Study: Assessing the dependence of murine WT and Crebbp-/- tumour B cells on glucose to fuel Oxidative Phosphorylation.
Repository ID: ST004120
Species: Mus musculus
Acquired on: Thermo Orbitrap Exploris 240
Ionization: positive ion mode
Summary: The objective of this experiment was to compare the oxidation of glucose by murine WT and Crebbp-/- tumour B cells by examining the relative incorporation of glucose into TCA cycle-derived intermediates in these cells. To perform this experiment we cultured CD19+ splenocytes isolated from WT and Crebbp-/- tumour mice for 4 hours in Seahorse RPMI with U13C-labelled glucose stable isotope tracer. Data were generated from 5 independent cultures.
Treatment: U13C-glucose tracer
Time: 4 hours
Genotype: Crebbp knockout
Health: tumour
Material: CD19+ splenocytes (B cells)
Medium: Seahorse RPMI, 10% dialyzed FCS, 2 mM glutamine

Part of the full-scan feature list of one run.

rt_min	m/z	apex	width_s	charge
2.53	482.361	1.4e6	4	1
2.53	262.144	1.1e6	3	-
2.53	522.356	1.1e6	5	1
2.53	482.324	1.1e6	5	1
2.55	185.097	8.2e6	3	1
2.55	326.378	4.6e6	4	1
2.55	239.139	4.1e6	5	1
2.55	298.097	3.9e6	3	1
2.55	118.086	2.6e6	3	1
2.55	228.123	2.3e6	4	1
2.55	96.045	2.1e6	4	-
2.55	110.065	1.6e6	3	-
2.55	303.114	1.5e6	3	1
2.55	187.108	1.4e6	4	-
2.56	171.113	4.1e6	11	-
2.56	304.212	1.1e6	4	-
2.62	112.087	2.4e6	9	-
2.62	95.061	1.7e6	10	-
2.65	212.095	4.5e7	9	-
2.67	234.077	3.8e6	9	-
2.67	161.107	2.3e6	8	-
2.72	212.095	4.3e7	7	-
2.72	214.091	2.1e6	38	-
2.73	171.113	3.2e6	7	-
2.73	161.107	2.3e6	7	-
2.75	100.076	5.2e6	6	-
2.75	95.061	1.6e6	6	-
2.78	234.077	3.8e6	29	-
2.78	304.300	2.1e6	20	1
2.82	112.087	2.1e6	6	-
2.87	100.076	5.1e6	8	-
2.89	161.107	2.4e6	12	-
2.92	100.076	4.8e6	3	-
2.95	100.076	5.1e6	3	-
2.95	112.087	2.2e6	7	-
2.98	100.076	5.2e6	4	-
3.01	100.076	5.0e6	5	-
3.01	85.076	2.3e6	5	-
3.01	103.087	1.6e6	4	-
3.10	161.107	2.3e6	8	-
3.12	212.095	4.1e7	8	-
3.15	100.076	5.5e6	18	-
3.15	112.087	1.8e6	12	-
3.17	212.095	4.2e7	27	-
3.17	161.107	2.4e6	9	-
3.18	100.076	5.3e6	6	-
3.26	85.076	1.2e6	5	-
3.31	104.071	2.9e6	6	-
3.42	104.071	2.9e6	7	-
3.45	171.113	3.4e6	22	-
3.45	161.107	2.4e6	15	-
3.48	112.087	1.8e6	13	-
3.51	100.076	5.3e6	6	-
3.51	104.071	3.1e6	13	-
3.51	218.139	1.7e6	17	1
3.63	212.095	4.3e7	5	-
3.63	171.113	3.5e6	8	-
3.65	161.107	2.5e6	7	-
3.66	104.071	3.1e6	6	-
3.66	95.061	1.3e6	16	-
3.68	100.076	5.1e6	6	-
3.68	166.086	3.5e6	11	1
3.70	212.095	4.3e7	5	-
3.70	171.113	3.5e6	8	-
3.71	100.076	5.2e6	7	-
3.74	124.087	1.1e6	5	-
3.76	112.087	1.9e6	16	-
3.77	212.095	4.2e7	4	-
3.77	95.061	1.3e6	8	-
3.79	100.076	5.7e6	9	-
3.84	104.071	3.2e6	8	-
3.84	112.087	1.8e6	6	-
3.88	95.061	1.2e6	4	-
3.90	212.095	4.0e7	7	-
3.96	212.095	4.1e7	5	-
3.96	95.061	1.4e6	7	-
4.02	171.113	3.5e6	13	-
4.04	100.076	5.8e6	8	-
4.04	112.087	2.0e6	9	-
4.05	212.095	4.1e7	6	-
4.10	161.107	2.4e6	6	-
4.10	112.087	2.0e6	4	-
4.10	132.102	1.4e6	6	-
4.12	450.194	2.9e6	17	1
4.13	239.106	1.0e7	14	1
4.13	100.076	5.6e6	10	-
4.15	171.113	3.5e6	5	-
4.18	112.087	2.1e6	10	-
4.18	95.061	1.5e6	20	-
4.22	171.113	3.6e6	5	-
4.26	212.095	4.5e7	11	-
4.29	132.102	6.0e6	8	-
4.29	214.091	2.2e6	102	-
4.30	100.076	5.5e6	3	-
4.30	171.113	3.6e6	6	-
4.32	118.086	2.6e6	6	-
4.32	112.087	2.0e6	7	-
4.38	118.086	6.8e6	4	-
4.41	171.113	4.1e6	4	-
4.41	95.061	1.4e6	7	-
4.46	112.087	2.1e6	20	-
4.47	234.077	3.0e6	70	-
4.49	104.071	3.2e6	42	-
4.50	118.086	1.7e7	9	-
4.50	161.107	2.5e6	20	-
4.50	95.060	1.4e6	10	-
4.52	204.123	6.3e7	22	1
4.52	205.126	6.4e6	22	1
4.52	171.113	3.8e6	8	-
4.54	85.076	2.9e6	4	-
4.54	103.087	1.6e6	5	-
4.55	100.076	5.7e6	18	-
4.57	118.086	2.0e7	5	-
4.57	98.071	1.5e6	6	-
4.63	212.095	4.2e7	14	-
4.66	118.086	4.1e7	7	1
4.71	118.086	4.0e7	8	1
4.71	86.097	1.3e6	4	1
4.72	132.102	6.9e6	11	1
4.75	100.076	5.6e6	9	-
4.75	86.097	1.3e6	7	-
4.85	100.076	6.4e6	20	-
4.86	95.061	1.5e6	8	-
4.88	171.113	3.7e6	13	-
4.92	212.095	4.5e7	17	-
4.94	104.071	3.3e6	8	-
4.94	112.087	2.1e6	11	-
4.97	150.058	2.6e6	12	1
4.97	95.061	1.6e6	8	-
5.00	248.149	4.4e6	25	-
5.05	161.107	2.2e6	30	-
5.06	212.095	4.6e7	8	-
5.09	171.113	4.1e6	12	-
5.17	104.071	3.9e6	15	-
5.17	95.061	1.6e6	14	-
5.20	100.076	5.5e6	10	-
5.22	205.097	1.6e6	8	1
5.22	188.071	1.2e6	8	1
5.23	171.113	4.5e6	8	-
5.23	112.087	2.5e6	17	-
5.27	95.061	1.7e6	7	-
5.31	100.076	5.7e6	4	-
5.36	100.076	5.5e6	12	-
5.44	85.076	1.2e6	4	-
5.44	98.071	1.1e6	4	-
5.44	103.087	1.1e6	4	-
5.45	212.095	5.5e7	22	-
5.45	171.113	4.8e6	12	-
5.45	112.087	2.5e6	13	-
5.47	104.071	4.3e6	18	-
5.47	95.061	1.8e6	9	-
5.52	100.076	5.2e6	10	-
5.52	95.061	1.7e6	4	-
5.52	315.159	1.1e6	71	-
5.55	104.071	4.7e6	8	1
5.55	112.087	2.6e6	6	-
5.59	171.113	4.9e6	5	-
5.59	194.085	1.3e6	13	-
5.61	212.095	6.1e7	9	-
5.61	95.061	1.8e6	5	-
5.72	126.137	2.9e7	7	1
5.73	100.076	5.6e6	9	-
5.73	80.131	4.6e6	5	-
5.75	171.113	6.4e6	12	-
5.75	104.071	4.4e6	10	-
5.75	423.183	3.6e6	207	1
5.75	118.086	3.1e6	13	1
5.75	112.087	3.1e6	23	-
5.75	95.061	2.2e6	9	-
5.80	194.085	2.2e6	11	-
5.81	126.137	3.6e7	6	1
5.81	80.131	7.1e6	10	1
5.81	100.076	5.3e6	8	-
5.81	234.077	4.0e6	87	1
5.81	116.071	2.1e6	4	-
5.81	194.118	1.7e6	17	-
5.81	161.107	1.6e6	18	-
5.83	212.095	9.7e7	30	-
5.84	194.085	2.2e6	11	-
5.84	445.165	2.1e6	92	1
5.86	116.071	5.8e6	3	1
5.86	127.140	1.7e6	6	-
5.87	95.061	1.8e6	8	-
5.89	104.071	3.8e6	9	-
5.90	116.071	1.5e7	4	1
5.90	118.086	1.1e6	18	-
5.98	116.071	9.8e7	7	-
5.98	112.087	2.4e6	6	-
6.00	171.113	4.5e6	5	-
6.03	202.078	1.6e6	301	-
6.04	117.074	7.9e6	9	1
6.04	116.073	1.1e6	9	-
6.06	70.065	3.2e6	9	1
6.06	328.162	1.1e6	15	-
6.09	116.071	1.4e8	8	1
6.09	117.074	8.8e6	10	1
6.11	100.076	5.3e6	6	-
6.12	327.159	8.7e6	15	-
6.12	171.113	5.1e6	9	-
6.12	194.085	1.7e6	12	-
6.15	161.107	1.4e6	6	-
6.17	112.087	2.5e6	9	-
6.17	95.061	1.7e6	11	1
6.20	104.071	4.0e6	7	-
6.22	212.091	1.2e6	11	-
6.23	100.076	5.6e6	9	-
6.23	95.061	1.9e6	12	-
6.25	212.095	6.7e7	8	-
6.25	104.071	3.9e6	14	-
6.31	194.118	1.4e6	13	-
6.34	161.107	1.3e6	6	-
6.37	212.095	8.2e7	10	-
6.37	100.076	5.3e6	9	-
6.39	122.081	1.7e6	6	1
6.40	182.081	2.8e6	10	1
6.40	160.133	2.7e6	6	-
6.42	162.112	1.4e7	7	-
6.45	161.107	1.3e6	5	-
6.48	100.076	5.4e6	6	-
6.49	160.133	4.3e6	6	-
6.49	163.116	2.1e6	12	1
6.51	100.076	5.7e6	7	-
6.51	104.071	1.1e6	7	-
6.52	162.112	2.8e7	9	1
6.56	100.076	5.3e6	7	-
6.60	160.133	9.4e6	7	1
6.60	713.067	7.8e6	10	1
6.60	711.070	6.5e6	10	1
6.60	717.061	3.6e6	10	1
6.60	709.073	3.1e6	10	1
6.60	338.050	1.7e6	10	-
6.60	340.047	1.3e6	11	-
6.60	177.043	1.2e6	7	-
6.60	179.041	1.2e6	10	-
6.66	100.076	5.4e6	3	-
6.70	100.076	5.6e6	5	-
6.70	171.113	3.8e6	7	-
6.71	194.085	1.2e6	9	-
6.73	104.071	2.9e6	7	-
6.73	95.061	1.4e6	7	-
6.77	104.071	4.3e6	3	-
6.77	112.087	2.3e6	8	-
6.77	194.085	1.3e6	4	-
6.85	104.071	5.5e6	6	-
6.90	104.071	5.5e6	13	-
6.90	102.128	1.3e6	12	1
6.91	161.107	1.1e6	6	-
6.93	104.071	5.2e6	3	-
6.94	423.183	3.3e6	43	-
6.94	95.061	1.9e6	17	1
6.99	171.113	4.3e6	17	-
6.99	194.118	2.0e6	66	-
6.99	194.085	1.4e6	24	-
7.02	100.076	5.4e6	19	-
7.02	315.159	1.5e6	40	-
7.02	161.107	1.1e6	24	-
7.05	171.113	4.2e6	5	-
7.07	212.099	2.0e6	4	-
7.07	95.061	1.8e6	5	-
7.13	104.071	5.5e6	9	-
7.13	171.113	4.0e6	9	-
7.18	120.066	4.9e6	5	1
7.19	212.095	8.7e7	41	-
7.19	445.165	4.9e6	29	1
7.19	112.087	2.7e6	34	-
7.19	95.061	1.7e6	7	-
7.22	120.066	4.2e6	7	1
7.22	250.051	1.1e6	32	1
7.24	234.077	9.8e6	32	1
7.30	171.113	4.2e6	6	-
7.30	95.061	1.8e6	6	-
7.32	104.071	5.7e6	12	-
7.33	100.076	4.8e6	4	-
7.33	132.066	2.9e6	3	-
7.33	126.022	1.6e6	4	-
7.36	126.022	6.1e6	3	-
7.38	146.118	1.6e6	17	-
7.39	95.061	1.8e6	13	-
7.41	112.087	2.4e6	13	-
7.42	343.153	6.5e6	9	1
7.44	132.066	3.1e7	6	1
7.44	126.022	1.1e7	7	1
7.44	251.037	2.1e6	7	1
7.44	86.060	1.2e6	9	1
7.45	212.095	9.4e7	9	-
7.45	132.066	2.9e7	7	1
7.45	194.085	1.4e6	23	-
7.47	93.065	3.0e6	4	-
7.47	90.055	1.5e6	4	-
7.48	100.076	5.4e6	5	-
7.48	258.110	4.0e6	9	1
7.52	132.077	4.2e7	6	-
7.52	93.065	6.1e6	7	-
7.53	90.055	3.0e6	5	1
7.56	133.080	1.9e6	8	1
7.58	132.077	4.4e7	6	1
7.58	234.077	8.2e6	31	1
7.59	95.061	1.7e6	4	-
7.62	104.071	4.2e6	6	-
7.62	112.087	2.4e6	13	-
7.66	100.076	5.4e6	8	-
7.67	104.071	4.3e6	4	-
7.67	171.113	3.5e6	7	-
7.67	156.077	1.9e6	45	1
7.69	445.165	4.1e6	21	1
7.69	95.061	1.7e6	16	-
7.73	147.076	3.8e7	4	-
7.75	169.058	1.8e6	4	-
7.78	84.045	2.6e6	5	1
7.81	130.050	2.5e7	7	1
7.81	171.113	3.1e6	9	-
7.83	147.076	1.1e8	9	1
7.83	358.164	7.0e6	9	1
7.83	148.080	6.0e6	9	1
7.83	101.071	1.1e6	10	1
7.83	194.085	1.1e6	18	-
7.84	130.050	2.5e7	8	1
7.84	100.076	5.5e6	21	-
7.84	169.058	4.3e6	8	1
7.89	100.076	5.7e6	3	-
7.92	133.061	5.8e6	9	1
7.94	104.071	4.4e6	6	-
7.94	348.071	2.3e6	9	1
7.94	194.118	1.4e6	6	-
7.94	559.158	1.4e6	9	1
7.98	90.055	1.1e6	4	-
8.01	112.087	2.3e6	10	-
8.03	86.060	2.3e6	5	1
8.03	87.044	2.3e6	5	1
8.03	95.061	1.6e6	8	-
8.03	90.055	1.3e6	5	-
8.06	104.071	1.8e7	8	1
8.06	519.179	1.2e6	11	1
8.08	212.095	9.0e7	10	-
8.08	308.091	8.1e6	11	1
8.08	315.159	2.5e6	10	1
8.09	171.113	3.9e6	19	-
8.09	194.118	1.8e6	15	-
8.12	330.073	1.6e6	13	1
8.17	95.061	1.7e6	8	-
8.20	212.095	1.1e8	7	1
8.20	148.060	4.4e7	6	1
8.20	100.076	5.4e6	5	-
8.20	359.148	1.9e6	10	1
8.20	194.085	1.6e6	10	1
8.21	84.045	1.7e6	8	1
8.21	102.055	1.4e6	10	1
8.23	95.061	1.9e6	14	-
8.23	194.118	1.5e6	6	-
8.23	250.051	1.5e6	17	-
8.23	185.077	1.0e6	6	-
8.24	112.087	2.8e6	6	-
8.34	100.076	5.3e6	11	-
8.34	112.087	2.3e6	5	-
8.34	184.068	1.7e6	7	-
8.34	417.143	1.4e6	8	1
8.35	202.078	1.8e6	161	-
8.37	184.073	2.9e8	6	1
8.37	367.140	3.3e7	6	1
8.37	395.161	2.0e7	11	1
8.37	185.077	1.5e7	9	1
8.37	427.106	3.8e6	6	1
8.37	578.228	2.8e6	5	1
8.37	194.118	1.5e6	7	-
8.37	389.122	1.3e6	7	1
8.37	606.249	1.1e6	7	1
8.38	206.055	3.5e6	12	1
8.40	184.068	2.0e6	8	-
8.41	262.051	6.7e6	14	1
8.41	112.087	2.4e6	5	-
8.44	134.045	7.4e6	5	1
8.44	194.118	1.4e6	8	-
8.48	112.087	2.2e6	8	-
8.51	104.071	3.2e6	7	-
8.55	95.061	1.6e6	7	-
8.60	100.076	5.4e6	10	-
8.60	445.165	3.0e6	25	1
8.60	250.051	1.3e6	44	1
8.63	112.087	2.7e6	26	-
8.63	95.061	1.9e6	26	-
8.71	100.076	5.6e6	10	-
8.72	104.071	3.6e6	11	-
8.83	399.145	1.4e6	29	-
8.88	100.076	5.3e6	7	-
8.93	212.095	5.1e7	10	-
8.93	100.076	5.5e6	5	-
8.93	171.113	3.3e6	31	-
8.96	239.125	2.0e6	7	1
8.99	428.037	1.6e6	12	1
9.02	171.113	3.1e6	6	-
9.02	142.026	2.1e6	3	-
9.04	212.095	5.9e7	5	-
9.05	95.061	1.5e6	8	-
9.07	353.114	2.1e6	9	1
9.08	212.095	6.0e7	20	-
9.08	142.026	4.5e6	9	1
9.08	283.046	2.8e6	8	1
9.10	171.113	2.9e6	5	-
9.10	112.087	2.1e6	15	-
9.13	100.076	5.5e6	6	-
